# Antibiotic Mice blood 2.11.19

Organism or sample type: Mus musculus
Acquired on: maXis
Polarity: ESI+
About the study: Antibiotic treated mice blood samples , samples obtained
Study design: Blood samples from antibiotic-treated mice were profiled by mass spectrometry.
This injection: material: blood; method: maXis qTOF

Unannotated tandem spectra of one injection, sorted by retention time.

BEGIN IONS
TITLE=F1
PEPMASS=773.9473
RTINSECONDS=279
337.2551 11
462.2674 100
463.2719 25
464.2668 8
480.2776 74
481.2836 20
482.2767 6
498.2893 70
499.2910 18
500.2894 8
516.2983 38
517.3033 9
END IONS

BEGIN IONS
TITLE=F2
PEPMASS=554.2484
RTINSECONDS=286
148.0054 8
184.0753 100
185.0935 7
343.0990 5
395.2634 6
534.2115 5
536.1802 5
536.2439 20
537.2473 8
554.2515 94
END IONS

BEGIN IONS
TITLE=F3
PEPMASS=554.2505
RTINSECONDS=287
104.1015 5
126.0249 5
148.0032 10
159.1258 4
172.1044 4
184.0480 10
184.0750 74
209.1283 4
215.1530 3
239.1817 4
283.2435 4
316.1436 4
357.2456 3
359.2495 7
395.2269 3
395.2827 4
413.2349 4
484.2484 5
500.2213 4
502.2645 10
512.3164 4
516.1885 4
518.2308 4
520.2697 6
534.3157 4
536.2346 25
537.2385 4
554.2495 100
END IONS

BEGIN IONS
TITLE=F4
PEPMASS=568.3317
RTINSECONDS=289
98.9834 6
104.0883 6
104.1084 16
105.1127 8
127.1136 5
129.0603 5
131.0892 7
152.1081 10
175.1122 6
184.0740 100
193.1283 6
199.0406 5
208.0560 6
209.1162 5
252.1867 5
451.1912 5
516.1805 11
522.3354 5
534.2010 6
539.2355 5
552.2056 6
552.2774 6
553.1992 5
568.3276 11
END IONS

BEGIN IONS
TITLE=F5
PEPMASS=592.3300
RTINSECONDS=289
98.9843 5
104.1081 32
129.0630 5
129.0864 5
176.9970 7
184.0742 100
185.0805 7
197.1191 7
209.1582 6
217.1297 7
247.2022 5
413.3079 5
414.8849 5
462.2435 5
481.2788 5
520.2714 6
546.4064 5
554.2613 12
END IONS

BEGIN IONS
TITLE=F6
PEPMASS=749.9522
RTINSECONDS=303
464.2818 100
465.2858 25
466.2808 6
482.2942 27
483.2968 8
500.3034 7
END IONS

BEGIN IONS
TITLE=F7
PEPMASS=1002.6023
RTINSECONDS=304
464.2823 100
465.2852 31
466.2849 10
482.2930 32
483.2955 12
500.3041 8
END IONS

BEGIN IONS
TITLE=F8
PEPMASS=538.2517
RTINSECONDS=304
107.0891 6
110.0719 8
111.0450 4
147.1192 5
147.9998 14
149.0114 5
184.0714 7
189.0652 4
201.1663 4
215.0563 5
227.1417 4
228.1183 4
235.0701 4
271.2034 5
373.2346 4
453.0609 5
464.2706 5
500.1879 4
502.2306 25
503.1696 5
503.2243 4
519.2067 6
520.2343 39
521.2540 10
524.4365 4
536.2275 5
538.2502 100
END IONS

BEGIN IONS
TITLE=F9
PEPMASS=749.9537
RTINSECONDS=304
464.2819 100
465.2870 22
466.2864 8
482.2905 23
483.2994 5
500.3020 5
END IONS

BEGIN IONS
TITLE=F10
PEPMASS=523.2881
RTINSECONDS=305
105.0667 6
126.0168 5
136.1264 5
148.0017 100
149.9988 17
168.0989 5
185.1022 8
210.0801 5
214.1051 6
223.1716 5
229.1894 6
231.1708 5
240.0622 5
282.0939 5
361.2483 10
364.1544 5
390.1602 5
395.2032 5
486.2636 46
487.2803 13
488.2659 6
502.2292 5
504.2747 7
506.2739 6
509.1705 5
END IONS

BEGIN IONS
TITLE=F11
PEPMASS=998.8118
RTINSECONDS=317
86.0894 8
120.0682 7
136.0774 10
137.0782 5
173.1297 16
183.0763 10
198.1219 6
201.1168 8
213.0823 12
229.1549 100
230.1621 8
232.1175 6
232.1602 6
257.1212 6
260.1005 6
261.1635 10
310.0952 6
311.1690 7
329.1317 7
329.1800 7
355.1133 6
385.1396 7
428.2385 6
432.1829 6
462.2552 5
567.1582 7
567.2039 38
568.2057 9
END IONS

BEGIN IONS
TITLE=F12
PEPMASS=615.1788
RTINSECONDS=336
184.0693 2
184.0924 2
222.0571 2
326.1262 2
337.2527 4
383.3140 2
432.0942 2
435.1404 2
463.2731 4
480.2851 2
498.3071 2
556.1149 2
556.1649 6
557.1793 2
615.1790 100
END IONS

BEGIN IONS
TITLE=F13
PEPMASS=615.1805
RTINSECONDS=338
184.0731 9
185.0725 6
201.1229 5
219.0753 6
314.0290 5
425.7418 5
462.2361 5
462.2667 8
463.2744 10
556.1595 6
557.1558 9
615.1821 100
END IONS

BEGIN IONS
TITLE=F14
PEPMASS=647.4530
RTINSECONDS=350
98.1029 4
184.0705 9
205.0947 6
228.1402 5
229.1221 5
231.1077 6
245.0713 5
296.2174 5
299.1375 18
301.1111 6
305.7137 5
310.1217 4
327.1384 5
327.1827 5
333.1952 4
335.2176 100
336.2273 17
395.1382 5
431.2097 4
END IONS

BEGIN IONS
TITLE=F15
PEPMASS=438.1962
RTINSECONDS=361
109.0987 41
119.0884 100
135.0621 45
170.9684 42
187.1007 56
223.0660 53
247.1179 45
264.2750 41
278.0430 53
END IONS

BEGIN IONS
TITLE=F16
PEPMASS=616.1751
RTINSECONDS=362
151.0718 4
178.0873 4
184.0741 5
187.1083 4
187.1479 4
210.0649 3
219.1369 3
237.0140 4
257.1495 3
294.0782 4
305.1838 4
331.0682 3
335.2377 3
337.2104 4
369.1976 5
498.1479 4
540.0145 5
555.1749 10
557.1616 62
557.8437 3
558.1664 26
559.1177 4
559.1677 8
614.1696 5
616.1772 100
END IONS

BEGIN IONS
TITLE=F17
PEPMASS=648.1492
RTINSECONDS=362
120.0861 6
121.0686 6
184.0752 8
211.1106 4
217.0994 4
267.0710 4
331.1826 5
335.1319 5
335.1714 6
335.2188 100
336.2235 25
337.2206 9
589.1376 10
615.1644 19
615.2047 8
617.1662 4
620.2322 4
633.1300 4
646.1600 5
648.1428 34
END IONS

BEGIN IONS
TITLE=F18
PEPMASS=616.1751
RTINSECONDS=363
119.0832 3
184.0733 7
185.1053 3
203.1423 3
219.1191 3
235.1441 3
261.2218 3
289.0865 3
311.2548 3
335.2183 6
351.1752 3
428.7043 3
498.1517 6
539.1048 3
555.1772 8
557.0955 3
557.1644 44
558.1661 19
559.1701 5
614.1873 7
616.1762 100
END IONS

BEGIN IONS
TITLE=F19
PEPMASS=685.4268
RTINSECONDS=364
129.1021 10
130.0659 5
153.0894 4
159.0977 4
183.1093 5
184.0596 5
185.1670 4
209.1185 5
213.1335 4
231.1234 5
257.1942 4
288.0646 5
335.2169 100
336.2211 19
339.2085 6
370.1566 9
373.1066 4
373.1978 61
374.1948 10
375.2142 55
376.2110 9
379.2068 6
391.1733 5
401.9799 5
563.9958 4
595.1631 5
615.1948 4
648.1555 6
END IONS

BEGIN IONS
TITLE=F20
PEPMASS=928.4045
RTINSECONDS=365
84.0811 6
102.0558 9
141.1048 4
159.0922 6
173.1254 4
184.0727 11
186.1276 4
211.1256 5
228.1331 7
243.1309 5
256.1314 7
296.1155 5
302.1255 5
315.1263 7
335.2212 6
355.2018 6
387.2066 5
468.3038 5
566.2546 5
614.1805 6
616.1071 6
616.1737 100
617.1757 40
618.1747 12
618.2241 5
727.3569 4
END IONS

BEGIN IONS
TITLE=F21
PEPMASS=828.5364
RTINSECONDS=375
104.1073 45
110.0725 9
120.0793 5
130.0669 6
159.0915 4
183.1166 6
184.0709 18
314.1398 5
457.1790 5
457.2295 28
458.0931 4
458.2301 18
495.3366 5
516.2249 4
516.3090 100
517.3127 29
518.3104 9
END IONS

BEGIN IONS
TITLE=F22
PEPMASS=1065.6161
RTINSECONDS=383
184.0719 100
258.1035 7
342.2204 5
361.2697 8
371.1576 6
467.2457 5
497.1991 5
502.2927 15
508.2693 5
520.3353 36
521.3386 20
523.1692 5
524.2755 11
525.2820 5
526.2861 13
542.3221 10
544.3375 40
545.3599 7
546.2823 13
548.2781 8
560.3334 5
566.3290 8
568.2488 10
568.3346 34
569.3400 11
592.2521 7
756.5242 6
758.5899 5
END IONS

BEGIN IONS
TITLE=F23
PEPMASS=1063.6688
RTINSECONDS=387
104.1072 12
184.0731 8
520.3389 100
521.3423 27
522.3447 5
542.3206 8
544.3381 92
545.3414 29
546.3448 5
1063.6696 70
END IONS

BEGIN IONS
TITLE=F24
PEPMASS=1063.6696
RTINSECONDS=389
104.1070 12
184.0719 15
520.3389 100
521.3423 33
522.3445 5
542.3221 7
544.3397 94
545.3450 29
1063.6732 43
END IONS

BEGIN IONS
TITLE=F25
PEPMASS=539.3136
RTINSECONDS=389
86.0946 7
104.1073 52
146.9828 14
184.0738 30
240.1035 5
483.2458 100
484.2421 5
502.3379 6
END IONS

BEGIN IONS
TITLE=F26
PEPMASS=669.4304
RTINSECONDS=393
184.0735 35
333.2063 10
359.2182 100
360.2220 14
361.2289 13
END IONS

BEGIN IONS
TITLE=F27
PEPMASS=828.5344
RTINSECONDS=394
146.9810 12
184.0724 4
313.2708 6
459.2466 47
460.2494 11
518.3201 100
519.3242 29
520.3333 4
END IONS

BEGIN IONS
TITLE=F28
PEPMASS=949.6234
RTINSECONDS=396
184.0733 100
496.3402 61
497.3434 16
END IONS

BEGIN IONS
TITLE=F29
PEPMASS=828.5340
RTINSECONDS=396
104.1094 8
123.1203 5
125.0126 5
146.9823 17
152.0831 5
170.1041 6
184.0741 87
185.0724 8
199.1000 6
313.2693 12
323.0460 5
377.0102 6
459.2465 32
460.2458 13
496.3366 12
518.3231 100
519.3225 24
523.3557 5
709.4282 5
787.5099 5
END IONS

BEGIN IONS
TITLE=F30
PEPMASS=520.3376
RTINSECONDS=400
86.0977 5
104.1077 55
146.9805 31
184.0734 100
185.0763 6
313.2749 27
459.2448 71
460.2501 23
518.3228 7
520.3448 9
END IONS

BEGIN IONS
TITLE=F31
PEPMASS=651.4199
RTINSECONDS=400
104.1059 14
184.0741 100
185.0793 7
333.2025 30
335.2230 5
END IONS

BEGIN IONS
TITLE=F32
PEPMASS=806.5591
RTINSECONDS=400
104.1065 23
184.0724 60
185.0785 5
478.3234 7
496.3394 100
497.3427 31
498.3410 4
END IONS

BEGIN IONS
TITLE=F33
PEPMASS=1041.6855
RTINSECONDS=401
104.1070 12
184.0725 13
496.3373 100
497.3430 24
498.3404 5
546.3547 88
547.3562 28
548.3605 6
1041.6881 42
END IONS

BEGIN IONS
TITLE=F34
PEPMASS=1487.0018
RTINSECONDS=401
496.3378 15
497.3434 4
991.6700 100
992.6755 55
993.6776 17
1487.0087 32
END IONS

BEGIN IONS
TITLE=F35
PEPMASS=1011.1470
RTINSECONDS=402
104.1065 60
367.1350 4
496.2488 5
496.3345 35
497.3467 9
498.3556 8
518.3209 100
519.2996 8
519.3320 18
520.3209 13
1011.1398 5
END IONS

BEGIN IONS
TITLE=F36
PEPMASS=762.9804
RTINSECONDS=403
104.1067 11
184.0725 100
185.0758 10
518.3212 4
759.5792 5
760.5828 9
END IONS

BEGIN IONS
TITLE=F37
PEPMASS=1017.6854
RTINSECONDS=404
104.1071 17
184.0735 77
185.0746 10
496.2809 8
496.3380 100
497.3371 17
498.3395 7
518.3100 16
519.3406 4
522.3527 43
523.3560 21
1017.6847 20
END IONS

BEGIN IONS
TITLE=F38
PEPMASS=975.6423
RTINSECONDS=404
184.0734 14
478.3308 4
496.3375 100
497.3405 23
END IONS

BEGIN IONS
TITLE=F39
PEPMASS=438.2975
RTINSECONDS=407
81.0712 4
95.0864 7
98.9823 6
109.0968 5
125.0022 4
155.0098 12
179.0262 5
179.0742 5
184.0720 5
202.1019 5
266.2500 8
266.2808 100
267.2831 14
284.2915 20
285.3085 6
364.2659 9
END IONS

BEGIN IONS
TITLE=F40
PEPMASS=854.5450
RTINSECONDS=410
104.1070 38
105.1102 10
184.0744 5
485.2625 35
486.2673 8
544.3362 100
545.3380 33
546.3485 6
END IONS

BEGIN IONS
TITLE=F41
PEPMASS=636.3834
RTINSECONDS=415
179.1430 5
184.0724 76
185.0751 5
277.2123 6
317.2076 100
318.2119 14
343.2273 9
END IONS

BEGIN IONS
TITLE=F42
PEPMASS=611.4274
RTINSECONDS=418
184.0737 42
185.0783 7
317.2091 100
318.2114 23
END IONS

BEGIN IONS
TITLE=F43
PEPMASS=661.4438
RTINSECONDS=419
184.0735 9
303.2303 15
325.2128 14
343.2236 100
344.2268 15
END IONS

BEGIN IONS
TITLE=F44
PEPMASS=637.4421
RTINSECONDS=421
184.0728 16
317.2076 100
318.2108 20
325.2128 5
343.2241 22
344.2265 4
END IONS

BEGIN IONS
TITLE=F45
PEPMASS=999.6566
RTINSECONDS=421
341.1768 14
359.1884 100
360.1920 22
377.1997 54
378.2021 11
643.4047 9
644.4075 5
661.4160 21
662.4117 9
679.4229 39
680.4296 16
END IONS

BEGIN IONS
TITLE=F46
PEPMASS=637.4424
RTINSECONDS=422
184.0725 47
317.2089 100
318.2114 23
343.2245 18
344.2273 6
END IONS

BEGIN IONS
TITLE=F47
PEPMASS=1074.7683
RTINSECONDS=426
104.1084 5
184.0736 12
341.2971 4
586.2413 5
594.3633 8
721.4807 19
722.4813 5
723.4967 5
724.4974 6
756.5316 6
756.5854 7
757.5581 8
780.5531 100
781.4565 5
781.5616 33
782.5663 65
783.5684 20
785.5589 5
END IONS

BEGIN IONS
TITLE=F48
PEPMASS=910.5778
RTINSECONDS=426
129.1010 4
142.0556 4
184.0722 34
275.0116 8
341.3094 5
433.2908 8
523.3453 4
557.2768 46
558.2834 15
615.3706 4
616.2731 7
616.3508 100
617.2844 6
617.3618 36
618.3638 19
END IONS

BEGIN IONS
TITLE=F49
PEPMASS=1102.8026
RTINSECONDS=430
184.0656 6
721.4760 13
723.4991 4
758.5880 5
780.4733 8
780.5510 100
781.4792 7
781.5573 40
782.5613 45
783.5664 17
784.5789 6
END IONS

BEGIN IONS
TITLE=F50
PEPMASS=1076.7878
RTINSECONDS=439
184.0733 13
721.4805 6
780.5516 100
781.4751 5
781.5557 54
782.5682 36
783.5657 11
784.5818 10
END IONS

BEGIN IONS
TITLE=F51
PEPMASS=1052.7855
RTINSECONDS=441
104.1055 14
146.9840 6
184.0719 100
185.0770 5
524.3745 31
525.3651 28
696.3433 4
697.4763 7
698.4575 6
700.4991 5
753.3804 5
754.5635 8
755.3844 5
756.4268 6
756.5532 73
757.5449 29
758.5659 71
759.4926 4
759.5715 21
760.5726 11
761.5858 8
1048.7390 5
END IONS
